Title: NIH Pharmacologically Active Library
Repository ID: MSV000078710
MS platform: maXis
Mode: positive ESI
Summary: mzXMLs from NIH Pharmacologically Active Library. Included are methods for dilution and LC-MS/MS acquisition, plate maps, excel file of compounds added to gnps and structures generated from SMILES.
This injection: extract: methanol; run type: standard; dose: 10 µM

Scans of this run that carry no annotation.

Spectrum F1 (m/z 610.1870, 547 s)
above 30% of base peak: 355.0706; 608.4144; 221.0839; 149.0414; 281.0510; 356.0642; 285.0075; 147.0623; 266.9986; 357.0645; 415.0242; 299.0631; 569.4680; 418.9808; 419.9890; 93.0440; 286.9969; 286.0088
5-30%: 355.0127; 223.8675; 81.0419; 402.9728

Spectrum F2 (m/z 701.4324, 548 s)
above 30% of base peak: 701.4366; 226.9537; 158.9626; 629.3295; 512.2518; 127.0243
5-30%: 444.6760; 645.3846; 646.3450; 222.9274; 686.6261; 245.1479; 314.2557; 395.2132; 227.9510; 348.9149; 187.0734; 275.1214; 164.8999; 661.5432; 244.1371; 335.8083

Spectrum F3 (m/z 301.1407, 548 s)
above 30% of base peak: 91.0535; 184.1121; 212.1426; 212.2372; 170.1007; 299.2063; 210.1326; 106.9257; 150.0963; 184.8862; 185.1131; 196.1099; 249.9533; 282.1877; 84.0400; 238.1631; 179.0333; 254.1878; 101.0682; 198.1164; 244.1967; 299.1521

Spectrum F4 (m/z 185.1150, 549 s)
above 30% of base peak: 98.9578; 128.9586; 118.9670; 126.9629; 101.0383; 155.0614; 116.9717; 171.0986; 133.9797; 91.0504; 87.1167; 143.0722; 155.0848; 128.0583; 119.0464; 153.0688; 114.9538; 128.8682
5-30%: 172.1133; 155.8144; 98.9742

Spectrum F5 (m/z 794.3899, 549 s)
above 30% of base peak: 172.8086; 625.4459; 711.3663; 733.9585; 438.1108; 252.8758; 129.9869; 172.1211; 285.1948; 404.8149; 258.1668; 609.3630; 737.5433; 89.9540; 497.4005; 579.0606; 467.3759; 48.9101; 480.7711; 790.9811; 309.1989; 567.8882

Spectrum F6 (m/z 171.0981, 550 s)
above 30% of base peak: 156.0789; 145.0887; 144.0764; 128.0449

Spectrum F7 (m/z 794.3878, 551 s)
above 30% of base peak: 135.0944; 242.9234; 708.3147; 117.0936; 184.0646; 115.0756; 539.4208; 440.8568; 565.4343; 307.0714; 424.7908; 470.7861; 237.1170; 537.3794; 709.4170; 301.0635; 144.9281; 296.1897; 609.8942; 261.9477; 401.9130; 515.7812

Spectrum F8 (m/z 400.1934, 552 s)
above 30% of base peak: 278.1107; 296.1281; 400.1990; 198.1138; 181.1222; 250.1308; 189.1626; 187.1532; 295.1322; 107.0843; 157.9836; 297.1256; 338.1800; 358.1413; 365.1881; 224.1418; 241.1089; 243.1065; 177.0788; 184.8972; 196.9500; 212.1371

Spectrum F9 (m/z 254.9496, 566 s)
above 30% of base peak: 179.9241; 147.9122; 171.8575; 209.1095; 127.8648; 149.9047; 199.1432; 123.1069; 196.1101; 54.0791; 182.1069; 166.9716; 174.8977; 144.9089; 160.9065; 241.0934; 169.8543; 171.1070; 133.9125; 183.9160; 125.0179; 127.8828

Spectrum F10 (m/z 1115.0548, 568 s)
above 30% of base peak: 194.0318
5-30%: 196.0307; 517.7900; 195.1023; 907.4401; 910.1943; 496.6774; 808.8318; 884.8997; 226.9546; 192.0148; 801.4897; 197.1427; 565.9738; 196.0655; 423.3151; 722.9782; 195.0351; 922.0057; 1002.9315; 891.1334; 132.9790

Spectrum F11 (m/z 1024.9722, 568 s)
above 30% of base peak: 1001.9143; 1003.9233; 287.1681; 983.8923; 870.4412; 490.8614; 1001.9659; 238.0404; 680.9584; 714.1428; 1003.9733; 984.9008; 755.0847; 819.1443; 497.1344; 766.8621; 871.8922; 403.7305; 903.9300; 734.6437; 755.6318
5-30%: 944.9889

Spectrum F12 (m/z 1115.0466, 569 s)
above 30% of base peak: 194.0333; 196.0320; 195.0372; 176.0233
5-30%: 900.2409; 132.9835; 191.9705; 197.0401; 490.6935; 663.6078; 173.1357; 192.0177; 391.8412; 134.0944; 204.0206; 145.1701; 185.8211; 166.1649; 160.9897; 984.9966; 202.0212; 795.5609

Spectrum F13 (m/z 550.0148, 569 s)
above 30% of base peak: 115.9581; 107.1089; 310.3513; 445.3015; 274.9721; 422.2057; 387.8601; 423.2779; 438.9694; 514.0192; 408.7569; 430.7760; 184.9701; 393.7820; 395.7831; 321.9019; 482.2516; 274.0323; 434.7800; 460.0081; 186.9352; 485.2153

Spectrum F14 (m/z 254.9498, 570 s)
above 30% of base peak: 168.9259; 165.8995; 160.9164; 158.9330; 178.9188; 195.9057; 140.9492; 203.9097; 171.0937; 183.9162; 185.1163; 199.1205; 213.9176; 145.9722; 130.0594; 224.9170; 149.9087; 234.9395; 177.9138; 101.0562
5-30%: 186.9352; 185.9242

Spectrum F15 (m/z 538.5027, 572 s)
above 30% of base peak: 366.9931; 475.1102; 461.7519; 416.6866; 426.6962; 294.9064; 476.3344; 400.2666; 428.8946; 133.0823; 275.1902; 396.9048; 363.8313; 382.1779; 342.9107; 386.4544; 422.7461; 437.8028; 437.7487; 488.8042; 290.9141; 395.9062

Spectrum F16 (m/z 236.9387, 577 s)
above 30% of base peak: 167.9202; 154.0974; 78.0983; 160.9024; 181.9615; 110.0666; 201.9251; 182.9240; 151.0024; 178.9223; 183.9160; 204.8858; 162.9352; 168.9216; 183.8971; 218.1892; 119.9560; 133.8503; 140.9328; 169.9139; 176.9542; 229.8573

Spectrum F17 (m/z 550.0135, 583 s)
above 30% of base peak: 95.0108; 115.9635; 409.8203; 117.9631; 436.2425; 442.4754; 166.9510; 380.8094; 425.7141; 425.7470; 543.9094; 387.8957; 72.9461; 414.7954; 489.7905; 144.9760; 479.8204
5-30%: 464.8365; 378.3819; 402.4078; 307.8425; 507.1788

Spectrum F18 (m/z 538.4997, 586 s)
above 30% of base peak: 395.4825; 470.2808; 334.3912; 445.7808; 523.4624; 349.3130; 229.9208; 384.4693; 456.7655; 321.9414; 152.9605; 299.9628; 121.1624; 370.9770; 285.1714; 318.9023; 380.3008; 454.9294; 461.4397; 150.9657; 174.9240; 402.7593

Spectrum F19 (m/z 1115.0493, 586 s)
above 30% of base peak: 194.0335; 196.0289
5-30%: 148.9889; 195.0401; 192.0313; 202.0197; 796.2297; 151.9774; 195.0134; 833.9594; 276.1618; 158.9758; 197.0326; 107.9056; 176.0287; 727.8943; 193.1168; 729.4470; 929.9789; 194.9495; 196.0683; 156.9524

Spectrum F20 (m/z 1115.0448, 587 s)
above 30% of base peak: 194.0329; 196.0306; 870.6525
5-30%: 549.7785; 929.6934; 178.0175; 908.4536; 164.0066; 195.0940; 753.6743; 197.0421; 194.0639; 960.0080; 635.8277; 921.9052; 844.1757; 933.5269; 195.0356; 982.5187; 741.7441; 198.0856; 1001.8916

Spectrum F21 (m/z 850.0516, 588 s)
above 30% of base peak: 807.9983; 593.4412; 675.9973; 560.4235; 493.2588; 568.6617; 808.0710; 441.0028; 751.3537; 591.7405; 669.0234; 553.1579; 649.6234; 810.4402; 612.7137; 725.1205
5-30%: 610.7200; 635.9783; 715.6434; 193.0113; 487.7310; 726.9654

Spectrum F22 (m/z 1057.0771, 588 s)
above 30% of base peak: 943.9871; 922.0197; 521.7421; 114.0975; 138.0507; 321.0882; 136.0735; 890.6518; 788.1790; 586.0505; 504.8414; 757.7503; 1002.8302; 523.9586; 561.8849; 743.1865; 749.6522; 914.7513; 640.0554; 945.0068; 836.6224; 140.0645

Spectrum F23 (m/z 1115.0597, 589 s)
above 30% of base peak: 194.0333; 196.0296
5-30%: 921.6208; 85.0650; 192.0174; 756.0911; 45.9184; 122.8795; 204.0348; 768.5990; 195.0354; 197.0253; 710.3815; 149.0058; 194.0611; 195.0133; 907.5536; 1035.7972; 331.1812; 568.5999; 944.3400; 254.8356

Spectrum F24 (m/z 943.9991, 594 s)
above 30% of base peak: 603.1686; 386.4701; 654.5791; 325.8207; 827.2478; 698.6062; 832.2301; 129.0514; 627.5735; 491.8586; 718.5430; 149.9745; 212.8304; 716.7728; 793.1605; 773.8893; 902.0400; 749.6198; 903.2120; 661.9993; 657.5973; 661.7893

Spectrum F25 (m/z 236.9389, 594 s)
above 30% of base peak: 168.9239; 122.9634; 183.9111; 186.9390; 217.9394; 101.9507; 131.0807; 188.9737; 97.9884; 138.9597; 160.9065; 150.8973; 193.9142; 156.8872; 134.9441; 234.9458; 184.9053; 223.1297; 192.1003; 187.0850
5-30%: 177.9034; 179.9828

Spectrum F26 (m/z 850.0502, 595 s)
above 30% of base peak: 807.9806; 808.0735; 562.3383; 234.8208; 634.7241; 671.7961; 190.0478; 387.8016; 396.8493; 641.8143; 642.3539; 466.8340; 676.1160; 618.8284; 808.9989; 398.8303; 585.9640; 388.9744; 417.5118; 642.8787; 301.1981; 620.1809
